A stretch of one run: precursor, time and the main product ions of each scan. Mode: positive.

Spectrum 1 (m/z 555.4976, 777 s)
345.2078 / 100
346.2256 / 29
354.9850 / 14
371.0375 / 56
372.1265 / 10
373.2927 / 12
509.1833 / 10
511.1989 / 21
535.9876 / 19
536.4508 / 22
537.2336 / 14
538.2598 / 30
538.5520 / 14
539.2960 / 11

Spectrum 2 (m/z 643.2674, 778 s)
249.0232 / 19
359.2256 / 24
413.1249 / 21
467.2665 / 44
555.3024 / 31
556.2550 / 47
597.2793 / 21
599.2443 / 38
600.2563 / 19
623.3997 / 98
624.3608 / 80
625.3777 / 100
626.3962 / 55
641.1763 / 19

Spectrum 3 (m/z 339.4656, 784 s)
181.2118 / 5
185.1362 / 5
199.1397 / 7
213.1856 / 6
223.1675 / 4
227.2140 / 7
237.2404 / 5
241.1709 / 9
255.1915 / 9
269.1929 / 7
303.2909 / 36
304.2953 / 8
321.2954 / 100
322.2794 / 18

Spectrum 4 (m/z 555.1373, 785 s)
255.2063 / 31
479.2213 / 62
495.0933 / 92
496.0221 / 41
497.0848 / 100
513.1497 / 46
532.6846 / 34
533.1777 / 36
535.3722 / 28
536.4527 / 34
537.1951 / 66
538.1769 / 38
538.5115 / 34
539.3478 / 26

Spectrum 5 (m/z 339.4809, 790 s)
153.0901 / 5
171.1047 / 8
181.1285 / 6
185.1190 / 6
199.1157 / 10
213.1527 / 5
227.1233 / 6
241.1271 / 9
255.1619 / 6
265.2242 / 5
269.1983 / 5
303.2923 / 36
321.2758 / 100
322.2567 / 14

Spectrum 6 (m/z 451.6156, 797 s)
307.1514 / 25
308.1553 / 9
309.1550 / 100
310.2027 / 16
405.2850 / 4

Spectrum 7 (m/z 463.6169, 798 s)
315.1161 / 13
335.7108 / 12
337.1056 / 18
351.0208 / 9
355.2060 / 100
356.2248 / 34
361.2880 / 14
427.3890 / 20
428.4079 / 15
444.2728 / 9
445.2396 / 69
446.2446 / 22
447.1805 / 10
460.0560 / 9

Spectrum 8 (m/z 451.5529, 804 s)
281.1090 / 14
307.1204 / 35
309.2164 / 100
310.1843 / 15
312.3312 / 45
313.2282 / 16
339.3438 / 12
405.3476 / 34
406.2376 / 22
407.2979 / 24
432.2228 / 14
433.2750 / 14
434.3745 / 61
435.4063 / 34

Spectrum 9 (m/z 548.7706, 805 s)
264.3056 / 9
282.2850 / 7
292.2418 / 100
293.2269 / 11
294.2777 / 68
295.2125 / 9
298.3068 / 10
300.2975 / 23
321.0778 / 7
512.5312 / 10
529.3618 / 12
530.5071 / 22
532.3738 / 9
533.2560 / 26

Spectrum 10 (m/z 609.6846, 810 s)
307.1748 / 33
308.1515 / 5
325.1911 / 82
326.1714 / 19
449.2897 / 98
450.2526 / 32
451.2990 / 4
467.2664 / 100
468.2815 / 31

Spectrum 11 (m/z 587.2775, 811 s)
267.0051 / 75
284.8945 / 81
285.1144 / 92
303.1208 / 100
408.4430 / 45
426.2238 / 55
426.4233 / 24
426.7995 / 45
427.1956 / 81
428.0548 / 31
444.4993 / 33
445.1265 / 99
445.7884 / 24
446.1243 / 47

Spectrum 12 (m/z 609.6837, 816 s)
307.1636 / 36
308.2161 / 5
325.1947 / 78
326.2001 / 14
449.3194 / 94
450.2872 / 23
467.2824 / 100
468.2470 / 25

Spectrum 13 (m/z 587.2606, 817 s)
267.0658 / 66
285.0856 / 79
303.1130 / 42
408.0991 / 22
408.8993 / 18
426.3959 / 26
427.1605 / 100
427.8741 / 20
428.1873 / 17
445.0897 / 64
446.0868 / 25
567.4666 / 13
569.0967 / 25
570.2308 / 16

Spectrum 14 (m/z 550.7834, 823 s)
282.2948 / 8
294.2603 / 100
295.2734 / 15
300.2755 / 14
301.1672 / 4
532.4657 / 7
533.5795 / 4

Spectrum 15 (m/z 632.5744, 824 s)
266.7052 / 23
267.0449 / 51
285.0557 / 38
303.0734 / 19
347.1328 / 26
426.9859 / 19
427.2646 / 30
444.9895 / 21
489.2866 / 21
573.4178 / 100
574.3265 / 24
595.2783 / 25
601.2061 / 16
615.4164 / 17

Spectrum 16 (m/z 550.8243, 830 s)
282.2602 / 8
294.2515 / 100
295.2978 / 26
296.3206 / 23
297.2537 / 4
300.2715 / 21
301.2935 / 3
507.3026 / 5
532.5411 / 8
533.2209 / 9
533.5026 / 3

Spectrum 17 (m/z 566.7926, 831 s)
309.1713 / 5
313.0626 / 10
327.1869 / 16
333.1910 / 6
340.3106 / 6
341.2888 / 12
357.2490 / 14
387.2094 / 20
388.2136 / 8
389.1966 / 8
507.2961 / 12
548.4370 / 20
549.3823 / 8
551.3427 / 100

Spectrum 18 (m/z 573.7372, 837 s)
234.9912 / 35
257.2989 / 33
279.1154 / 31
291.0620 / 27
345.9907 / 32
453.3793 / 45
455.3918 / 31
527.3046 / 35
529.2708 / 53
536.4444 / 52
539.3375 / 59
554.4227 / 36
555.3785 / 87
556.3804 / 100

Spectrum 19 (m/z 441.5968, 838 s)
135.1021 / 34
159.1030 / 31
161.1268 / 30
163.1508 / 32
187.1849 / 53
189.0915 / 42
215.1527 / 46
233.0766 / 57
235.1093 / 47
261.1293 / 38
271.0855 / 35
287.1652 / 32
423.3194 / 100
424.3627 / 36

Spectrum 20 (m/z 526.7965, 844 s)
270.2632 / 100
271.2589 / 21
282.3045 / 12
300.2641 / 32
508.5619 / 8
509.5391 / 6

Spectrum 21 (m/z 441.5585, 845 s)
186.1317 / 100
198.0244 / 16
200.0061 / 20
233.1453 / 16
241.0430 / 15
261.1858 / 17
300.2649 / 17
301.3481 / 15
331.2073 / 13
341.2013 / 15
345.2349 / 47
422.2327 / 14
423.3411 / 15
424.3699 / 23

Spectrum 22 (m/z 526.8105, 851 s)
270.2516 / 100
271.2574 / 16
282.2584 / 7
300.2686 / 15
301.2592 / 6
508.5103 / 10
509.4184 / 5

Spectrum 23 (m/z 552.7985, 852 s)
282.2354 / 4
296.2938 / 100
297.3292 / 16
300.2954 / 16
477.2525 / 6
534.5404 / 8

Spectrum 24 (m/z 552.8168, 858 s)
282.3481 / 5
283.2606 / 3
296.2903 / 100
297.2990 / 23
298.2914 / 8
300.2730 / 15
534.4487 / 6

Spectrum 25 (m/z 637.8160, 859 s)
307.1259 / 27
325.1905 / 69
326.0595 / 6
326.2878 / 4
335.1891 / 16
353.1792 / 7
467.3114 / 100
468.3156 / 15
477.2906 / 81
478.2852 / 23
495.2744 / 6
553.2368 / 5
618.3932 / 7
621.2170 / 18

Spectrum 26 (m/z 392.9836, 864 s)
149.0076 / 100
150.0167 / 7
166.9851 / 32
168.0278 / 6
260.0488 / 7
260.9133 / 15
263.1284 / 10
267.1234 / 11
268.1290 / 10
279.0575 / 57
279.9673 / 5
281.1193 / 20
289.1674 / 7
375.3000 / 10

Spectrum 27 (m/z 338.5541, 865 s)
111.1162 / 9
121.1172 / 7
135.1199 / 15
149.1160 / 11
163.1449 / 10
191.1840 / 8
219.2433 / 7
233.1907 / 7
268.2504 / 8
282.2272 / 7
303.2980 / 90
304.3143 / 31
321.2925 / 100
322.3060 / 21

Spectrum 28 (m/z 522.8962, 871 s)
151.0794 / 8
167.0478 / 3
270.2929 / 100
271.3227 / 12
272.1281 / 3
296.1571 / 4
298.3531 / 99
432.3344 / 3
437.1470 / 3
460.0893 / 5
462.3034 / 3
465.3332 / 5
499.9292 / 3

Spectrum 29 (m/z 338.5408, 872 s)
109.1110 / 7
111.1351 / 8
149.0925 / 12
163.1667 / 11
177.1419 / 11
184.1525 / 6
191.1565 / 8
226.1686 / 7
240.1901 / 7
268.2664 / 6
303.2662 / 94
304.2971 / 15
321.2684 / 100
322.3199 / 12

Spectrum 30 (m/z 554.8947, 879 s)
282.2299 / 6
298.2998 / 100
299.3172 / 17
300.2623 / 21
301.2463 / 6
536.6274 / 6
537.6119 / 3

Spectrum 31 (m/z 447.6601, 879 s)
172.0901 / 19
200.0500 / 100
201.0462 / 12
202.0969 / 3

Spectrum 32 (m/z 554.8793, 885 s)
282.2739 / 7
298.2984 / 100
299.3123 / 18
300.2367 / 13
301.2749 / 5
536.4077 / 4
537.4811 / 5

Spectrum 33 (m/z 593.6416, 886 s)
307.1510 / 34
308.1762 / 4
309.1745 / 22
339.0944 / 3
449.2775 / 45
450.2934 / 9
451.2974 / 100
452.3243 / 30
453.2222 / 3
519.3527 / 10
520.3033 / 6
577.1464 / 5

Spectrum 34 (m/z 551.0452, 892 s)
241.1426 / 5
283.1389 / 4
294.2748 / 5
297.2941 / 4
298.3425 / 100
300.2219 / 5
341.0936 / 5
465.1502 / 6
466.1612 / 4
511.1582 / 4
533.2362 / 17
534.3250 / 11
534.9338 / 7
535.3682 / 72

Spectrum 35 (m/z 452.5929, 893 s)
145.0521 / 3
208.1126 / 5
226.2142 / 35
227.2006 / 6
388.3437 / 5
406.3177 / 3
407.3099 / 4
434.3488 / 100
435.3335 / 31
436.3959 / 5

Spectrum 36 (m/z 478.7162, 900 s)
252.2673 / 21
253.2193 / 4
460.3761 / 100
461.3911 / 29
462.4207 / 4

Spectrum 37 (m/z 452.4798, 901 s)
208.1122 / 4
209.0643 / 3
226.2385 / 29
362.2665 / 3
364.4148 / 4
388.3976 / 5
406.3894 / 11
407.5013 / 4
416.3866 / 3
434.3539 / 100
435.3442 / 26
436.3792 / 5

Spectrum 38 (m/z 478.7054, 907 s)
226.1010 / 6
252.2785 / 20
253.3131 / 3
312.0143 / 3
368.3063 / 13
388.3339 / 5
390.3727 / 5
432.4543 / 8
460.4070 / 100
461.3064 / 30
461.4381 / 4
462.3031 / 7

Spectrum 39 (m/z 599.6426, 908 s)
289.0709 / 32
303.2411 / 24
427.2152 / 25
447.2477 / 38
481.3759 / 24
511.1909 / 26
539.2391 / 22
555.1541 / 90
556.2737 / 30
565.3788 / 91
573.5062 / 27
580.3037 / 30
583.3281 / 100
597.2475 / 28

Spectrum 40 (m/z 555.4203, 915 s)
296.3204 / 19
298.2660 / 100
299.2905 / 21
300.3239 / 19
327.1586 / 27
449.2915 / 17
467.1114 / 17
477.3179 / 15
496.4214 / 15
503.7439 / 17
511.1391 / 27
521.5341 / 21
537.3910 / 23
539.3242 / 26

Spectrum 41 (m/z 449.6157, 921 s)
172.0609 / 11
200.0456 / 100
201.0516 / 11
202.0410 / 3

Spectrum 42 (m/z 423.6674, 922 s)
130.0404 / 5
157.0752 / 4
172.0919 / 11
195.0268 / 5
200.0476 / 100
201.0569 / 11
202.0312 / 3
365.1374 / 5
377.2694 / 8
405.2833 / 3
407.3116 / 5

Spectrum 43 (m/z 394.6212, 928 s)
134.1072 / 100
135.1025 / 13
211.1519 / 4
252.2288 / 4
268.1452 / 10
269.1570 / 4
282.1826 / 9
308.2028 / 4
322.2349 / 32
323.2666 / 44
324.2671 / 14

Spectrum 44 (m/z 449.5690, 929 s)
172.0801 / 12
173.0696 / 4
200.0315 / 100
201.0260 / 13
337.1130 / 3
404.3235 / 20
405.2791 / 7

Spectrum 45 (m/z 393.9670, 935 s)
199.0919 / 11
211.1040 / 8
225.0856 / 4
251.1545 / 6
267.1559 / 21
268.1430 / 100
269.1479 / 39
270.1887 / 5
283.2242 / 5
291.2115 / 5
309.1559 / 7
323.1649 / 5
335.2297 / 17
375.2779 / 5

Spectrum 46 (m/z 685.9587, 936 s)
355.0876 / 29
428.4292 / 23
429.0247 / 25
478.3032 / 27
488.1473 / 36
512.1511 / 36
515.3058 / 26
581.2733 / 42
599.2104 / 70
643.2526 / 100
663.0554 / 24
667.3858 / 22
668.4934 / 23
683.3754 / 25

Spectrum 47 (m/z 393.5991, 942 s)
134.1331 / 6
199.0983 / 5
211.0961 / 4
227.0749 / 5
251.1246 / 5
267.1608 / 18
268.1366 / 100
269.1428 / 33
270.1800 / 5
283.2735 / 5
309.1812 / 7
323.1996 / 4
335.2644 / 14
375.2522 / 8

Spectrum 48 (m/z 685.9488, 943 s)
371.2418 / 16
429.2186 / 37
431.1644 / 18
489.3495 / 39
515.2958 / 22
555.2681 / 22
597.1801 / 15
599.2490 / 100
600.2123 / 19
611.2401 / 17
612.4293 / 18
643.3158 / 37
683.3350 / 73
684.3758 / 25

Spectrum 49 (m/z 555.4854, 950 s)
298.2984 / 85
313.1298 / 26
314.1996 / 23
327.1561 / 40
347.1080 / 29
371.1336 / 62
408.0276 / 56
449.1923 / 24
467.3024 / 34
511.2071 / 100
536.5067 / 26
551.4568 / 25
552.3395 / 24
553.1962 / 23

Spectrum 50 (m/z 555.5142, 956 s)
298.2816 / 74
313.0938 / 32
327.0646 / 23
371.1461 / 32
407.9505 / 40
449.2195 / 24
467.2618 / 22
509.4278 / 23
511.2657 / 100
512.3837 / 31
526.2118 / 30
536.3795 / 33
538.3750 / 28
539.2861 / 26

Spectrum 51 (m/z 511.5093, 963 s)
256.2845 / 27
283.2289 / 41
311.0902 / 18
323.1671 / 17
325.2438 / 39
327.1331 / 77
387.1341 / 48
457.2928 / 25
465.2348 / 62
467.1422 / 74
491.3303 / 22
493.3712 / 26
495.2606 / 100
509.2658 / 35

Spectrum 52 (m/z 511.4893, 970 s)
257.1808 / 21
283.1580 / 73
303.0742 / 51
327.0748 / 64
343.1058 / 20
405.1264 / 23
413.1622 / 32
464.2115 / 23
465.2484 / 38
467.2054 / 66
491.3732 / 28
493.3431 / 52
495.2568 / 100
509.2249 / 45

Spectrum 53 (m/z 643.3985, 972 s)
341.2053 / 16
427.1858 / 14
473.1500 / 98
474.1523 / 48
475.1923 / 43
476.1413 / 14
555.1807 / 23
556.2092 / 23
557.1827 / 25
597.4184 / 15
599.3182 / 100
600.2560 / 25
639.4813 / 17
641.4233 / 35

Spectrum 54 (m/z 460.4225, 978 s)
252.2027 / 10
255.1037 / 21
305.0914 / 37
385.1714 / 9
398.3247 / 8
399.2674 / 9
404.3235 / 11
414.3978 / 19
415.2585 / 15
416.4370 / 13
441.3406 / 14
442.3481 / 100
443.3473 / 33
458.3119 / 24

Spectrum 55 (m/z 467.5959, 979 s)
133.0756 / 33
215.0497 / 36
239.0608 / 100
259.0665 / 45
283.1447 / 63
337.0775 / 27
355.0493 / 43
419.2688 / 27
420.9648 / 29
421.2988 / 88
423.1896 / 40
449.2255 / 40
451.0636 / 29
451.3299 / 49

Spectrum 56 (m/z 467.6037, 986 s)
239.1080 / 98
259.0500 / 46
283.1811 / 69
311.0501 / 23
337.0388 / 21
355.0506 / 25
367.3124 / 20
377.3032 / 31
421.2544 / 56
422.3969 / 36
423.1593 / 66
449.2761 / 46
451.3247 / 100
452.1788 / 22

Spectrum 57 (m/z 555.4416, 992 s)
298.3177 / 28
299.3573 / 18
327.1854 / 37
372.1252 / 18
405.1781 / 18
407.9993 / 48
450.2312 / 25
467.2568 / 29
511.1732 / 100
512.2072 / 20
536.6442 / 34
537.2223 / 50
544.8365 / 20
553.4325 / 31

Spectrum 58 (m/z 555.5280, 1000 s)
264.3100 / 50
298.1945 / 43
304.1763 / 42
327.0880 / 100
371.1894 / 69
407.9622 / 45
467.1480 / 49
493.1723 / 58
509.1628 / 54
511.1468 / 85
512.1818 / 42
537.2102 / 46
537.4341 / 42
539.3474 / 72

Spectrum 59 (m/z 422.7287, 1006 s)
134.1189 / 34
148.1328 / 14
195.0834 / 3
296.2407 / 4
322.2219 / 9
323.2442 / 4
336.2642 / 100
337.2565 / 35
338.2115 / 7
350.2924 / 10
351.2856 / 8
377.2418 / 5

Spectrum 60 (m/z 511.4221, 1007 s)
256.2566 / 39
283.1915 / 73
327.1029 / 57
405.1672 / 40
423.2551 / 23
455.3029 / 18
465.2822 / 24
467.2490 / 100
468.2896 / 26
492.1642 / 31
492.4896 / 27
493.2486 / 33
494.4372 / 27
495.2337 / 36

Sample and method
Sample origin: Fungi
MS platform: amaZon X
Preparation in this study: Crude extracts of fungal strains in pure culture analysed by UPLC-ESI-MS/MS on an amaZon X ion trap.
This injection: material: crude extract of pure fungal culture; method: UPLC-ESI-MS/MS, amaZon X; setting: root endosphere isolate
Project: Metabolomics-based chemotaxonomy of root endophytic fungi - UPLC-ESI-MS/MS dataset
